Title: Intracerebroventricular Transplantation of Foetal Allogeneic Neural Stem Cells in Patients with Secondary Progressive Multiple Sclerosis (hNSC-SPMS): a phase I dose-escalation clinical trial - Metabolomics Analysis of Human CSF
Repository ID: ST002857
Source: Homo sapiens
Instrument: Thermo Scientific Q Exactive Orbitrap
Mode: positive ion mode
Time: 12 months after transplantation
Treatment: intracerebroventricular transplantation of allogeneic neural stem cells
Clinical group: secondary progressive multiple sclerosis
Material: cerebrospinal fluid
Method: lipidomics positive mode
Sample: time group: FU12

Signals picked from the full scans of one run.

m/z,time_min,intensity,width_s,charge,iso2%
522.204,2.30,1.3e5,9,-,-
321.315,2.30,6.1e4,11,-,-
283.263,2.30,4.6e4,21,-,-
947.235,2.34,1.7e5,7,-,-
567.118,2.34,1.7e5,5,-,-
491.125,2.34,1.5e5,6,-,-
589.099,2.34,1.3e5,9,-,-
324.986,2.34,1.3e5,10,-,-
419.316,2.34,1.2e5,7,-,-
361.007,2.34,8.9e4,9,-,-
547.118,2.36,2.7e5,7,1,-
326.965,2.36,2.6e5,7,-,-
401.075,2.36,2.6e5,10,1,-
561.098,2.36,2.5e5,6,1,20
344.976,2.36,2.0e5,6,-,-
382.044,2.36,1.7e5,9,-,-
523.068,2.36,1.7e5,6,-,-
627.162,2.36,1.6e5,6,-,-
488.144,2.36,1.5e5,7,-,-
433.048,2.36,1.5e5,6,-,-
509.172,2.36,1.5e5,6,-,-
475.185,2.36,1.3e5,7,-,-
419.085,2.36,1.2e5,6,-,-
433.066,2.36,1.1e5,7,-,-
655.103,2.36,1.0e5,7,-,-
433.084,2.36,1.0e5,12,-,-
583.082,2.36,7.3e4,5,-,-
217.105,2.38,1.4e5,49,-,-
392.110,2.38,8.7e4,9,-,-
415.341,2.38,8.4e4,9,-,-
172.133,2.38,6.3e4,89,-,-
243.071,2.40,2.8e5,6,-,-
627.753,2.40,1.7e5,10,-,-
742.196,2.40,6.0e4,5,-,-
508.157,2.40,4.7e4,11,-,-
341.305,2.46,2.3e5,6,-,-
359.315,2.46,1.6e5,10,-,-
310.310,2.46,1.4e5,10,1,-
441.307,2.46,1.2e5,5,-,-
582.207,2.46,1.0e5,8,1,-
745.155,2.46,7.8e4,5,-,-
655.168,2.46,4.4e4,6,-,-
325.023,2.46,3.3e4,6,-,-
757.255,2.50,2.6e5,4,-,-
523.135,2.50,2.0e5,6,1,-
596.224,2.50,1.8e5,8,1,39
589.122,2.50,1.5e5,6,1,-
447.347,2.50,1.5e5,10,-,-
597.115,2.50,8.0e4,19,1,-
506.106,2.50,6.0e4,10,-,-
563.165,2.50,4.6e4,13,-,-
337.075,2.50,3.3e4,37,-,-
210.106,2.50,3.0e4,37,-,-
673.196,2.52,1.8e5,5,-,-
491.035,2.52,1.5e5,6,1,-
507.066,2.52,1.4e5,8,-,-
507.157,2.52,1.1e5,8,-,-
579.196,2.52,9.7e4,6,1,-
562.128,2.52,5.1e4,8,-,-
639.162,2.52,4.8e4,10,-,-
412.094,2.52,3.8e4,24,-,-
475.004,2.54,2.8e5,6,1,31
563.074,2.54,2.8e5,8,1,35
912.196,2.54,1.0e5,10,1,-
261.148,2.54,7.7e4,10,-,-
695.138,2.54,7.4e4,8,-,-
436.342,2.54,7.0e4,11,-,-
492.405,2.54,6.9e4,9,-,-
700.252,2.54,6.8e4,6,-,-
336.326,2.54,5.9e4,10,-,-
803.543,2.54,4.9e4,5,-,-
954.222,2.54,4.2e4,6,-,-
840.157,2.54,3.5e4,13,-,-
526.432,2.54,3.2e4,36,-,-
730.245,2.57,2.6e5,8,1,52
429.240,2.57,1.6e5,10,1,-
651.145,2.57,1.5e5,5,1,-
772.291,2.57,9.0e4,8,1,-
259.190,2.57,7.3e4,10,-,-
406.138,2.57,3.6e4,19,-,-
482.405,2.59,3.5e4,134,-,-
495.270,2.59,3.4e4,9,-,-
187.144,2.59,3.0e4,69,-,-
521.118,2.61,6.9e4,6,-,-
508.190,2.63,5.2e4,11,-,-
329.007,2.63,4.9e4,36,-,-
389.016,2.63,2.7e4,36,-,-
791.248,2.65,1.3e5,4,1,-
247.004,2.65,1.1e5,50,-,-
312.326,2.65,4.9e4,9,-,-
247.167,2.65,2.5e4,59,-,-
360.324,2.67,2.0e5,9,-,-
647.165,2.67,1.5e5,5,1,-
669.154,2.67,1.1e5,8,1,52
321.315,2.67,8.9e4,9,-,-
577.126,2.67,5.6e4,10,-,-
670.243,2.67,4.9e4,12,-,-
596.157,2.67,4.8e4,5,-,-
671.246,2.67,3.9e4,6,-,-
403.127,2.67,2.8e4,8,-,-
468.390,2.67,2.1e4,8,-,-
797.161,2.69,1.5e5,6,1,57
741.195,2.69,1.3e5,6,-,-
632.192,2.69,1.3e5,27,1,-
742.196,2.69,1.1e5,6,-,-
368.425,2.69,3.8e4,14,-,-
169.134,2.69,2.3e4,30,-,-
419.315,2.71,1.2e5,13,1,-
854.229,2.71,1.1e5,8,1,-
780.190,2.71,8.6e4,9,-,-
895.253,2.71,7.0e4,5,-,-
441.297,2.71,2.6e4,6,-,-
1039.315,2.76,1.4e5,5,1,92
998.288,2.76,1.2e5,5,1,79
760.585,2.76,1.1e5,5,1,-
614.165,2.76,3.9e4,17,-,-
157.097,2.76,1.9e4,22,-,-
366.373,2.78,1.1e5,13,-,-
745.153,2.78,6.8e4,13,-,-
746.153,2.78,5.6e4,13,-,-
767.136,2.78,5.1e4,10,1,49
747.153,2.78,4.3e4,10,1,-
433.332,2.78,3.8e4,10,-,-
711.494,2.80,9.9e4,5,-,-
582.207,2.80,7.1e4,8,-,-
803.206,2.80,6.5e4,7,1,61
206.175,2.80,1.9e4,9,-,-
177.102,2.80,1.9e4,10,-,-
273.167,2.82,2.6e4,48,-,-
261.131,2.82,2.1e4,57,-,-
155.118,2.82,1.8e4,9,-,-
912.197,2.85,1.2e5,9,1,78
953.223,2.85,8.3e4,8,1,69
1114.336,2.85,6.7e4,5,1,-
505.400,2.85,3.9e4,10,-,-
340.358,2.85,3.7e4,7,-,-
469.329,2.85,3.1e4,7,-,-
447.347,2.87,1.6e5,9,1,-
687.184,2.89,7.6e4,9,1,-
313.144,2.89,1.9e4,13,-,-
686.184,2.91,1.1e5,9,-,-
685.186,2.91,1.0e5,8,-,-
579.106,2.91,4.3e4,7,-,-
595.137,2.93,2.5e5,8,1,33
721.507,2.93,1.9e5,8,-,-
790.248,2.93,1.6e5,5,1,68
831.275,2.93,1.2e5,5,1,62
667.177,2.93,1.1e5,5,-,-
707.169,2.93,1.0e5,8,1,42
655.195,2.93,6.9e4,7,1,-
563.075,2.93,5.4e4,7,1,-
680.481,2.93,3.5e4,7,-,-
764.574,2.93,2.8e4,5,-,-
227.106,2.93,2.3e4,46,-,-
551.633,2.95,2.8e4,8,-,-
758.570,2.98,5.6e4,7,-,-
817.193,2.98,5.0e4,7,1,65
782.569,2.98,3.3e4,9,-,-
186.086,2.98,2.4e4,29,-,-
852.229,3.00,1.9e5,7,1,66
998.289,3.00,1.8e5,7,1,82
893.256,3.00,1.4e5,7,1,65
142.035,3.00,6.9e4,53,-,-
244.103,3.00,4.3e4,66,-,-
394.347,3.00,4.1e4,8,-,-
261.121,3.00,2.9e4,53,-,-
226.110,3.00,2.1e4,21,-,-
343.073,3.00,1.9e4,16,-,-
348.124,3.00,1.8e4,18,-,-
265.175,3.00,1.7e4,25,-,-
175.986,3.00,1.5e4,8,-,-
261.031,3.00,1.4e4,9,-,-
221.124,3.02,2.8e5,69,1,15
1039.316,3.02,1.9e5,7,1,95
163.064,3.02,3.1e4,53,-,-
202.056,3.02,1.9e4,30,-,-
241.086,3.04,1.1e5,56,-,-
319.055,3.04,9.0e4,38,-,-
282.014,3.04,2.8e4,29,-,-
166.052,3.04,2.8e4,46,-,-
158.973,3.04,2.5e4,50,-,-
240.987,3.04,2.4e4,38,-,-
551.503,3.04,2.3e4,7,-,-
171.113,3.04,1.9e4,53,-,-
344.104,3.04,1.7e4,20,-,-
353.267,3.04,1.7e4,21,-,-
217.075,3.04,1.7e4,17,-,-
284.083,3.04,1.6e4,16,-,-
177.102,3.04,1.6e4,8,-,-
760.585,3.06,2.0e5,7,1,-
199.999,3.06,1.2e5,85,-,-
221.087,3.06,5.5e4,50,-,-
201.097,3.06,4.3e4,52,-,-
303.114,3.06,4.0e4,33,-,-
216.091,3.06,3.4e4,48,-,-
258.998,3.06,3.1e4,37,-,-
300.024,3.06,2.6e4,33,-,-
348.099,3.06,2.2e4,27,-,-
377.080,3.06,2.1e4,26,-,-
205.111,3.08,2.1e5,48,1,-
177.044,3.08,1.9e5,50,-,-
303.078,3.08,1.3e5,35,1,24
158.013,3.08,9.7e4,56,-,-
179.077,3.08,7.1e4,55,-,-
301.045,3.08,7.0e4,37,1,-
1114.336,3.08,6.7e4,5,-,-
1072.308,3.08,6.5e4,5,-,-
1074.307,3.08,6.3e4,5,-,-
473.265,3.08,5.2e4,65,-,-
247.114,3.08,4.9e4,44,-,-
205.086,3.08,4.4e4,76,-,-
327.095,3.08,3.9e4,33,-,-
328.091,3.08,3.3e4,30,-,-
260.081,3.08,3.0e4,52,-,-
222.005,3.08,2.8e4,48,-,-
219.144,3.08,2.5e4,35,-,-
331.108,3.08,1.6e4,17,-,-
279.232,3.08,1.5e4,13,-,-
199.001,3.11,7.4e4,61,-,-
367.070,3.11,7.4e4,54,1,28
262.982,3.11,6.9e4,53,-,-
241.036,3.11,6.8e4,47,-,-
383.047,3.11,4.7e4,66,-,-
322.990,3.11,4.3e4,43,-,-
183.012,3.11,3.5e4,40,-,-
198.989,3.11,3.4e4,35,-,-
362.104,3.11,3.3e4,37,-,-
206.028,3.11,3.0e4,43,-,-
221.160,3.11,2.7e4,40,-,-
228.083,3.11,2.2e4,31,-,-
227.056,3.11,2.0e4,20,-,-
325.023,3.13,4.4e4,42,-,-
261.155,3.13,3.8e4,43,-,-
200.997,3.13,2.9e4,65,-,-
203.077,3.13,2.9e4,40,-,-
187.057,3.13,2.2e4,35,-,-
179.048,3.13,2.1e4,35,-,-
522.598,3.13,1.8e4,5,-,-
187.083,3.13,1.7e4,20,-,-
338.968,3.13,1.7e4,13,-,-
307.013,3.13,1.6e4,9,-,-
342.071,3.15,7.8e4,37,-,-
177.080,3.15,5.3e4,52,-,-
218.033,3.15,4.0e4,52,-,-
321.080,3.15,3.0e4,35,-,-
140.986,3.15,2.8e4,63,-,-
319.092,3.15,2.7e4,33,-,-
162.067,3.15,2.6e4,40,-,-
224.098,3.15,2.2e4,34,-,-
237.065,3.15,2.1e4,40,-,-
317.022,3.15,2.1e4,25,-,-
364.077,3.15,1.7e4,17,-,-
156.033,3.15,1.7e4,13,-,-
399.347,3.15,1.5e4,8,-,-
260.117,3.17,2.7e5,59,-,-
203.088,3.17,1.8e5,47,-,-
204.114,3.17,1.5e5,47,1,-
218.107,3.17,8.5e4,51,-,-
260.154,3.17,4.3e4,48,-,-
285.067,3.17,3.3e4,34,-,-
139.988,3.17,3.1e4,63,-,-
277.008,3.17,2.3e4,34,-,-
141.984,3.17,1.6e4,7,-,-
721.507,3.19,2.1e5,9,1,15
361.102,3.19,1.4e5,38,-,-
279.148,3.19,1.4e5,48,-,-
265.168,3.19,9.8e4,44,-,-
750.559,3.19,9.1e4,9,1,-
219.030,3.19,9.0e4,55,-,-
237.101,3.19,6.3e4,75,-,-
680.481,3.19,5.6e4,9,-,-
184.057,3.19,5.1e4,38,-,-
158.049,3.19,4.8e4,48,-,-
201.063,3.19,4.7e4,44,-,-
764.575,3.19,3.7e4,7,-,-
176.983,3.19,3.3e4,57,-,-
217.111,3.19,2.8e4,44,-,-
200.034,3.19,2.4e4,39,-,-
201.109,3.19,2.3e4,42,-,-
265.144,3.19,2.1e4,107,-,-
222.093,3.19,2.0e4,35,-,-
242.124,3.19,1.7e4,12,-,-
159.008,3.19,1.7e4,18,-,-
285.243,3.19,1.6e4,10,-,-
512.504,3.21,7.0e4,8,-,-
200.096,3.21,3.3e4,48,-,-
161.041,3.21,3.2e4,43,-,-
244.115,3.21,2.7e4,44,-,-
279.112,3.21,2.7e4,43,-,-
202.129,3.21,2.7e4,46,-,-
266.145,3.21,2.6e4,46,-,-
341.001,3.21,2.1e4,34,-,-
519.344,3.21,2.0e4,18,-,-
200.023,3.21,2.0e4,31,-,-
198.080,3.21,1.9e4,27,-,-
321.053,3.21,1.8e4,20,-,-
550.629,3.24,1.1e5,9,1,-
237.138,3.24,5.3e4,51,-,-
195.054,3.24,3.3e4,51,-,-
199.076,3.24,3.0e4,53,-,-
361.078,3.24,2.3e4,22,-,-
320.058,3.24,1.6e4,22,-,-
199.039,3.26,3.7e4,59,-,-
346.101,3.26,3.1e4,37,-,-
205.067,3.26,2.8e4,44,-,-
203.034,3.26,2.1e4,35,-,-
345.100,3.28,7.3e4,39,-,-
551.504,3.28,5.0e4,7,-,-
417.126,3.28,1.8e4,10,-,-
540.536,3.30,8.1e4,8,1,-
175.064,3.30,7.2e4,51,-,-
235.122,3.30,6.0e4,51,-,-
203.093,3.30,3.6e4,10,-,-
271.227,3.30,2.1e4,69,-,-
289.059,3.30,1.7e4,16,-,-
204.090,3.32,6.4e4,52,-,-
347.096,3.32,2.2e4,26,-,-
614.572,3.34,7.7e4,7,-,-
160.046,3.34,4.4e4,51,-,-
221.099,3.34,3.6e4,50,-,-
239.126,3.34,3.4e4,43,-,-
694.988,3.34,2.6e4,50,-,-
279.185,3.34,2.3e4,43,-,-
457.154,3.34,2.0e4,29,-,-
381.298,3.34,1.6e4,50,-,-
269.069,3.34,1.5e4,10,-,-
218.070,3.37,1.1e5,55,-,-
579.535,3.37,9.8e4,5,1,-
263.145,3.37,9.0e4,46,-,-
515.008,3.37,6.6e4,51,-,-
303.053,3.37,3.3e4,38,-,-
619.528,3.37,3.1e4,5,-,-
601.487,3.37,3.0e4,33,-,-
241.123,3.37,2.6e4,48,-,-
679.014,3.37,2.3e4,53,-,-
279.123,3.37,2.0e4,33,-,-
568.567,3.39,4.2e4,7,-,-
277.169,3.39,2.7e4,38,-,-
221.045,3.39,2.1e4,31,-,-
602.489,3.39,2.0e4,10,-,-
258.138,3.39,2.0e4,37,-,-
177.018,3.39,1.7e4,36,-,-
206.062,3.39,1.5e4,10,-,-
656.583,3.41,4.1e4,5,-,-
263.092,3.41,3.0e4,44,-,-
738.592,3.41,2.6e4,17,-,-
739.594,3.41,2.1e4,5,-,-
671.245,3.41,1.6e4,38,-,-
647.459,3.43,6.5e4,8,-,-
607.566,3.43,6.2e4,8,-,-
642.604,3.43,5.6e4,8,-,-
266.120,3.43,1.8e4,31,-,-
144.102,3.43,1.5e4,82,-,-
1056.297,3.45,3.6e4,5,-,-
221.135,3.45,1.8e4,27,-,-
280.151,3.45,1.7e4,26,-,-
363.157,3.48,4.8e4,57,-,-
684.614,3.48,3.5e4,5,-,-
255.103,3.48,1.4e4,18,-,-
1129.317,3.50,3.5e4,7,1,-
628.959,3.50,2.8e4,51,-,-
665.569,3.50,1.9e4,10,-,-
776.991,3.50,1.8e4,27,-,-
153.102,3.50,1.6e4,8,-,-
197.029,3.50,1.5e4,20,-,-
170.165,3.50,1.5e4,9,-,-
660.614,3.52,1.2e5,16,1,-
1204.336,3.52,3.9e4,10,-,-
239.076,3.52,3.9e4,30,-,-
203.063,3.52,3.4e4,44,-,-
424.218,3.52,2.8e4,89,-,-
517.211,3.52,1.7e4,8,-,-
727.682,3.54,6.8e4,21,1,-
612.985,3.54,3.1e4,48,-,-
685.636,3.54,3.0e4,20,1,-
597.011,3.54,2.6e4,59,-,-
657.605,3.54,2.1e4,9,-,-
353.267,3.54,1.8e4,42,-,-
644.933,3.54,1.8e4,18,-,-
674.630,3.56,4.1e4,13,1,-
562.930,3.56,3.5e4,46,-,-
156.042,3.56,2.2e4,20,-,-
710.962,3.56,2.0e4,50,-,-
202.068,3.56,1.9e4,94,-,-
699.650,3.58,3.0e4,14,-,-
457.137,3.58,2.0e4,26,-,-
178.050,3.58,1.4e4,14,-,-
284.973,3.61,1.9e5,50,-,-
186.996,3.61,8.4e4,38,-,-
768.708,3.61,6.2e4,7,-,-
546.956,3.61,5.9e4,47,-,-
464.953,3.61,5.5e4,46,-,-
531.272,3.61,2.8e4,59,-,-
351.002,3.61,2.5e4,43,-,-
480.927,3.61,2.5e4,51,-,-
806.720,3.61,2.4e4,5,-,-
809.667,3.61,1.7e4,14,-,-
213.057,3.61,1.5e4,12,-,-
769.674,3.63,1.2e5,14,1,25
300.946,3.63,8.1e4,48,-,-
